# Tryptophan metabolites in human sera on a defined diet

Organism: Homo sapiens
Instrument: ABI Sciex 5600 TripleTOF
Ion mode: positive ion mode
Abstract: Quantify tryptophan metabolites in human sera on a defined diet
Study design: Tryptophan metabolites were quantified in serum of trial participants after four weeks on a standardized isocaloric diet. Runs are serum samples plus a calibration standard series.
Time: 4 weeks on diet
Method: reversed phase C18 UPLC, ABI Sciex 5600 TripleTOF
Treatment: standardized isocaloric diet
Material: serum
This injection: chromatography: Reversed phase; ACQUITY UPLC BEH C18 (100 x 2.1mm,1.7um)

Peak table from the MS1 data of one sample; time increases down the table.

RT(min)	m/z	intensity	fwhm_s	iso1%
0.35	113.069	1.7e2	14	-
0.35	111.971	1.6e2	34	-
0.35	183.093	1.4e2	18	-
0.35	138.106	1.4e2	12	-
0.35	122.092	1.3e2	11	-
0.35	146.947	1.2e2	23	-
0.35	215.995	1.1e2	28	-
0.35	213.946	1.1e2	37	-
0.35	368.352	1.1e2	23	-
0.35	148.054	7.8e1	25	-
0.39	129.066	1.5e2	48	-
0.39	171.166	6.3e1	23	-
0.42	172.996	1.4e2	34	-
0.42	178.103	8.1e1	16	-
0.46	90.514	6.3e1	30	-
0.46	147.967	6.1e1	18	-
0.46	221.139	5.5e1	23	-
0.50	191.954	2.5e2	14	-
0.50	99.052	2.1e2	16	-
0.50	154.982	1.8e2	14	-
0.50	281.083	1.5e2	9	-
0.50	153.142	1.4e2	14	-
0.50	165.083	1.4e2	25	-
0.50	155.120	1.3e2	11	-
0.50	186.133	1.3e2	30	-
0.50	167.122	1.2e2	23	-
0.50	143.951	9.2e1	14	-
0.50	107.095	6.1e1	11	-
0.50	159.130	5.2e1	25	-
0.54	187.002	5.9e1	9	-
0.58	115.975	5.5e2	11	-
0.58	107.959	3.0e2	14	-
0.58	153.105	2.8e2	9	-
0.58	196.935	2.5e2	9	-
0.58	171.016	2.3e2	9	-
0.58	220.136	2.3e2	25	-
0.58	113.117	2.2e2	14	-
0.58	226.286	2.1e2	7	-
0.58	98.068	2.0e2	9	-
0.58	223.089	1.8e2	32	-
0.58	114.101	1.7e2	16	-
0.58	466.502	1.6e2	30	-
0.58	181.950	1.6e2	14	-
0.58	372.149	1.5e2	14	-
0.58	217.883	1.4e2	21	-
0.58	104.080	1.3e2	11	-
0.58	253.211	1.2e2	14	-
0.58	109.037	1.2e2	14	-
0.58	211.132	1.2e2	25	-
0.58	177.000	1.2e2	16	-
0.58	172.076	1.1e2	18	-
0.58	165.107	1.1e2	16	-
0.58	153.070	1.1e2	14	-
0.58	172.009	1.0e2	11	-
0.58	161.111	9.6e1	18	-
0.58	190.129	8.2e1	21	-
0.58	156.081	6.8e1	14	-
0.58	102.063	6.0e1	21	-
0.58	172.151	5.7e1	18	-
0.62	82.020	8.2e2	7	-
0.62	61.012	1.6e2	21	-
0.62	62.028	1.5e2	14	-
0.65	112.016	3.5e2	14	-
0.65	188.196	1.6e2	9	-
0.65	125.998	9.6e1	14	-
0.69	275.925	6.4e2	11	-
0.69	84.087	6.0e2	9	-
0.69	116.081	4.7e2	14	-
0.69	253.939	3.8e2	9	-
0.69	225.940	3.0e2	7	-
0.69	157.097	2.1e2	14	-
0.69	133.110	1.6e2	23	-
0.69	171.114	1.3e2	9	-
0.69	211.164	8.2e1	16	-
0.73	335.167	6.4e2	21	30
0.73	313.074	6.1e2	16	-
0.73	169.113	5.4e2	18	-
0.73	395.089	4.3e2	14	-
0.73	492.947	3.0e2	12	-
0.73	404.053	2.5e2	14	-
0.73	410.970	2.5e2	7	-
0.73	421.325	2.0e2	14	-
0.73	478.967	1.5e2	9	-
0.73	185.062	1.5e2	12	-
0.73	353.174	1.4e2	14	-
0.73	377.139	1.2e2	12	-
0.73	292.957	1.0e2	14	-
0.73	205.113	9.1e1	16	-
0.73	129.114	7.6e1	11	-
0.73	215.078	7.6e1	12	-
0.73	277.247	7.3e1	14	-
0.73	157.124	6.2e1	14	-
0.77	200.063	1.1e3	16	10
0.77	136.061	5.9e2	7	-
0.77	114.076	5.7e2	7	-
0.77	158.484	1.8e2	14	-
0.77	421.171	6.7e1	14	-
0.81	424.949	4.1e2	12	-
0.81	379.952	4.0e2	11	-
0.81	235.084	3.6e2	14	-
0.81	268.059	3.4e2	14	-
0.81	179.109	2.4e2	16	-
0.81	214.080	2.0e2	14	-
0.81	209.105	1.6e2	14	-
0.81	207.074	1.4e2	14	-
0.81	326.927	1.4e2	9	-
0.81	317.171	1.4e2	14	-
0.81	282.078	1.3e2	9	-
0.81	90.703	9.7e1	11	-
0.81	194.135	8.3e1	11	-
0.85	413.318	5.5e2	16	-
0.85	449.068	2.9e2	14	-
0.85	287.104	2.8e2	18	-
0.85	351.143	1.2e2	14	-
0.85	381.072	1.2e2	12	-
0.85	393.131	1.2e2	16	-
0.85	216.039	8.4e1	14	-
0.88	463.087	7.0e2	14	18
0.88	343.067	1.9e2	14	-
0.88	176.955	1.7e2	14	-
0.88	122.936	1.4e2	11	-
0.88	441.354	7.6e1	14	-
0.96	298.088	9.0e2	16	-
0.96	219.049	8.7e2	11	-
0.96	285.028	5.4e2	12	-
0.96	371.149	3.7e2	21	-
1.00	145.064	7.3e2	11	-
1.00	85.035	6.7e2	9	-
1.00	97.036	6.4e2	11	-
1.00	127.051	5.5e2	16	-
1.04	252.106	3.9e2	14	-
1.08	278.157	9.8e2	12	-
1.08	287.144	8.7e2	9	-
1.08	189.144	7.3e2	7	-
1.08	69.038	3.0e2	9	-
1.08	264.023	2.4e2	14	-
1.08	275.041	9.9e1	11	-
1.11	241.182	1.0e3	12	18
1.11	186.106	8.1e2	9	-
1.11	142.064	5.6e2	7	-
1.11	215.996	4.9e2	16	-
1.11	148.112	4.9e2	7	-
1.11	159.042	4.4e2	11	-
1.11	157.112	4.0e2	9	-
1.11	225.284	3.6e2	12	-
1.11	215.162	3.2e2	9	-
1.11	197.983	2.8e2	9	-
1.11	280.021	2.7e2	7	-
1.11	283.029	1.7e2	14	-
1.11	213.146	1.7e2	11	-
1.11	185.980	1.6e2	16	-
1.11	465.503	1.0e2	9	-
1.11	183.130	1.0e2	18	-
1.15	173.110	1.1e3	11	-
1.15	68.016	9.1e2	9	-
1.15	112.966	8.7e2	7	-
1.15	186.079	8.6e2	21	-
1.15	156.091	5.5e2	11	-
1.15	89.947	5.2e2	14	-
1.15	189.977	4.1e2	9	-
1.15	117.945	3.8e2	14	-
1.15	123.066	3.4e2	7	-
1.15	278.114	3.0e2	14	-
1.15	141.973	2.8e2	11	-
1.15	128.081	2.1e2	18	-
1.15	83.055	2.0e2	16	-
1.15	103.048	1.7e2	14	-
1.15	111.054	1.5e2	14	-
1.15	72.942	1.4e2	18	-
1.15	139.052	1.3e2	11	-
1.19	276.176	6.6e2	9	-
1.19	325.198	4.0e2	11	-
1.19	153.073	1.1e2	16	-
1.23	61.014	9.4e2	9	-
1.23	157.077	4.8e2	11	-
1.23	95.057	3.1e2	9	-
1.23	62.021	2.2e2	9	-
1.23	281.082	1.2e2	16	-
1.27	291.104	1.1e3	11	-
1.27	148.059	8.2e2	9	-
1.27	113.044	7.5e2	11	-
1.27	268.136	7.0e2	14	-
1.27	211.093	5.9e2	14	-
1.27	171.094	3.7e2	9	-
1.27	91.061	3.6e2	11	-
1.27	204.086	3.2e2	7	-
1.27	144.079	2.9e2	16	-
1.27	146.095	2.1e2	23	-
1.27	236.018	1.6e2	16	-
1.27	160.076	1.5e2	11	-
1.27	297.294	1.4e2	30	-
1.34	154.100	1.8e2	21	-
1.38	84.051	6.3e2	9	-
1.38	341.138	1.6e2	32	-
1.38	198.142	8.8e1	21	-
1.38	153.143	6.4e1	21	-
1.38	167.090	5.9e1	25	-
1.38	127.160	5.5e1	14	-
1.38	53.847	5.2e1	14	-
1.42	465.500	1.8e2	16	-
1.42	258.992	1.7e2	12	-
1.42	279.128	1.7e2	21	-
1.42	353.361	1.6e2	16	-
1.42	171.104	1.4e2	18	-
1.42	176.084	8.7e1	18	-
1.42	163.129	8.7e1	25	-
1.42	141.105	7.5e1	18	-
1.42	383.339	6.2e1	18	-
1.42	184.075	5.5e1	14	-
1.46	200.124	1.2e2	12	-
1.50	284.134	1.7e2	9	-
1.50	156.083	1.3e2	21	-
1.50	257.275	7.4e1	11	-
1.54	180.120	8.3e1	11	-
1.57	201.977	1.0e2	11	-
1.57	165.108	8.4e1	18	-
1.57	101.032	8.3e1	16	-
1.57	120.076	5.8e1	11	-
1.57	124.053	5.4e1	23	-
1.57	215.219	5.4e1	32	-
1.61	181.045	2.6e2	7	-
1.61	226.109	1.7e2	16	-
1.61	219.128	1.1e2	21	-
1.61	185.209	5.4e1	28	-
1.65	262.231	6.1e2	9	-
1.65	270.311	1.3e2	11	-
1.65	156.118	1.3e2	23	-
1.65	141.110	1.3e2	30	-
1.65	194.111	1.2e2	7	-
1.65	224.094	1.2e2	7	-
1.65	316.175	9.8e1	14	-
1.65	128.075	9.8e1	16	-
1.65	143.097	9.5e1	14	-
1.65	119.097	8.6e1	21	-
1.65	160.113	7.8e1	30	-
1.65	179.124	7.7e1	37	-
1.65	151.128	6.8e1	23	-
1.65	138.109	6.7e1	16	-
1.65	154.064	6.5e1	30	-
1.65	121.074	6.3e1	18	-
1.65	199.061	5.6e1	9	-
1.69	159.060	8.2e1	57	-
1.73	465.507	5.2e2	14	-
1.73	371.146	3.5e2	21	-
1.73	313.180	2.9e2	14	-
1.73	383.346	2.8e2	18	-
1.73	253.209	2.8e2	14	-
1.73	183.122	2.3e2	18	-
1.73	87.051	2.2e2	12	-
1.73	271.295	2.1e2	23	-
1.73	158.034	2.0e2	14	-
1.73	169.111	1.9e2	16	-
1.73	226.288	1.8e2	12	-
1.73	90.062	1.7e2	16	-
1.73	175.105	1.6e2	9	-
1.73	392.331	1.5e2	16	-
1.73	171.098	1.4e2	46	-
1.73	223.087	1.1e2	23	-
1.73	173.147	1.1e2	14	-
1.73	113.069	1.1e2	21	-
1.73	239.098	1.1e2	34	-
1.73	163.131	1.1e2	16	-
1.73	201.144	1.1e2	16	-
1.73	227.226	1.1e2	30	-
1.73	161.113	1.0e2	18	-
1.73	139.087	8.8e1	11	-
1.73	97.074	8.7e1	7	-
1.73	134.084	8.6e1	23	-
1.73	445.168	7.9e1	21	-
1.73	136.052	7.1e1	11	-
1.73	152.128	6.9e1	11	-
1.73	186.168	6.4e1	32	-
1.77	153.080	8.3e2	14	7
1.77	148.947	6.6e2	41	-
1.77	59.053	2.7e2	76	-
1.77	126.033	2.1e2	12	-
1.77	132.078	1.7e2	16	-
1.77	81.076	8.3e1	25	-
1.80	156.100	6.3e2	9	-
1.80	351.345	3.8e2	14	-
1.80	270.314	3.8e2	11	-
1.80	141.177	3.3e2	9	-
1.80	126.067	3.2e2	11	-
1.80	150.945	3.2e2	23	-
1.80	205.108	2.5e2	16	-
1.80	146.042	2.5e2	11	-
1.80	114.102	2.4e2	14	-
1.80	221.142	2.2e2	16	-
1.80	234.117	2.1e2	18	-
1.80	257.277	2.1e2	7	-
1.80	146.130	1.7e2	11	-
1.80	111.016	1.6e2	16	-
1.80	262.046	1.5e2	9	-
1.80	181.120	1.5e2	16	-
1.80	194.136	1.4e2	14	-
1.80	102.100	1.3e2	39	-
1.80	235.124	1.1e2	16	-
1.80	90.910	1.1e2	23	-
1.80	199.064	1.0e2	16	-
1.80	121.041	1.0e2	11	-
1.80	139.054	9.8e1	25	-
1.80	111.125	9.7e1	16	-
1.80	135.057	9.7e1	44	-
1.80	107.094	9.6e1	28	-
1.80	133.041	8.5e1	9	-
1.80	115.049	7.9e1	25	-
1.80	88.082	7.8e1	32	-
1.80	97.109	7.3e1	30	-
1.80	112.049	5.9e1	16	-
1.84	100.084	4.8e2	14	-
1.84	82.071	1.3e2	16	-
1.84	197.150	9.6e1	21	-
1.84	148.054	7.3e1	21	-
1.84	131.131	5.3e1	46	-
1.88	150.069	8.1e1	11	-
1.88	200.150	6.3e1	18	-
1.92	271.123	1.4e2	16	-
1.92	188.148	8.4e1	18	-
1.92	281.083	8.0e1	21	-
1.92	168.119	6.0e1	37	-
1.96	137.937	6.6e1	28	-
2.00	372.150	1.6e2	34	-
2.00	107.915	1.5e2	32	-
2.00	235.196	1.4e2	53	-
2.00	148.109	1.3e2	16	-
2.00	189.979	1.2e2	21	-
2.00	354.364	1.1e2	18	-
2.00	226.934	9.9e1	14	-
2.00	99.125	6.8e1	28	-
2.00	168.084	6.7e1	48	-
2.00	100.048	6.5e1	30	-
2.00	174.130	5.2e1	41	-
2.03	162.075	4.8e2	9	-
2.03	133.942	4.7e2	30	-
2.03	131.942	2.9e2	30	-
2.03	135.939	2.4e2	18	-
2.03	283.860	1.7e2	16	-
2.03	176.947	1.2e2	21	-
2.03	174.167	9.4e1	14	-
2.03	221.178	8.4e1	30	-
2.03	149.950	6.8e1	21	-
2.03	153.107	6.0e1	44	-
2.03	104.079	5.7e1	39	-
2.07	209.115	1.1e3	11	-
2.07	94.072	3.2e2	9	-
2.07	136.087	3.2e2	12	-
2.07	140.107	3.1e2	46	-
2.07	146.073	2.3e2	16	-
2.07	203.074	2.0e2	16	-
2.07	183.070	1.6e2	9	-
2.07	202.131	1.5e2	16	-
2.07	185.112	1.3e2	46	-
2.07	153.144	1.3e2	14	-
2.07	141.105	1.1e2	11	-
2.07	207.196	1.1e2	34	-
2.07	219.991	1.1e2	18	-
2.07	230.128	1.1e2	11	-
2.07	155.121	9.3e1	18	-
2.07	182.120	8.0e1	18	-
2.07	279.193	7.5e1	34	-
2.07	291.987	7.3e1	44	-
2.07	99.088	6.9e1	14	-
2.07	146.952	6.7e1	41	-
2.07	90.514	5.8e1	9	-
2.07	151.125	5.3e1	11	-
2.11	353.361	4.9e2	41	-
2.11	190.953	2.1e2	23	-
2.11	141.003	1.5e2	9	-
2.11	293.888	1.4e2	11	-
2.11	195.139	1.2e2	21	-
2.11	194.104	1.1e2	21	-
2.11	373.148	1.0e2	23	-
2.11	171.167	7.5e1	34	-
2.11	108.053	7.2e1	30	-
2.11	214.036	6.2e1	21	-
2.15	173.096	3.6e2	11	-
2.15	192.053	2.6e2	34	-
2.15	175.136	1.8e2	18	-
2.15	335.166	1.8e2	21	-
2.15	163.126	1.4e2	11	-
2.15	169.214	1.3e2	9	-
2.15	152.085	1.3e2	46	-
2.15	327.115	1.2e2	37	-
2.15	170.099	1.2e2	32	-
2.15	172.114	1.2e2	41	-
2.15	191.958	1.1e2	18	-
2.15	142.100	1.1e2	9	-
2.15	367.345	1.0e2	53	-
2.15	170.134	9.7e1	30	-
2.15	147.058	9.3e1	18	-
2.15	155.195	8.2e1	14	-
2.15	200.978	7.8e1	28	-
2.15	171.015	6.8e1	21	-
2.15	135.094	6.7e1	32	-
2.19	155.018	3.6e2	14	-
2.19	203.993	3.2e2	16	-
2.19	153.003	2.6e2	11	-
2.19	55.012	2.1e2	21	-
2.19	126.981	1.5e2	11	-
2.23	258.150	6.4e2	9	-
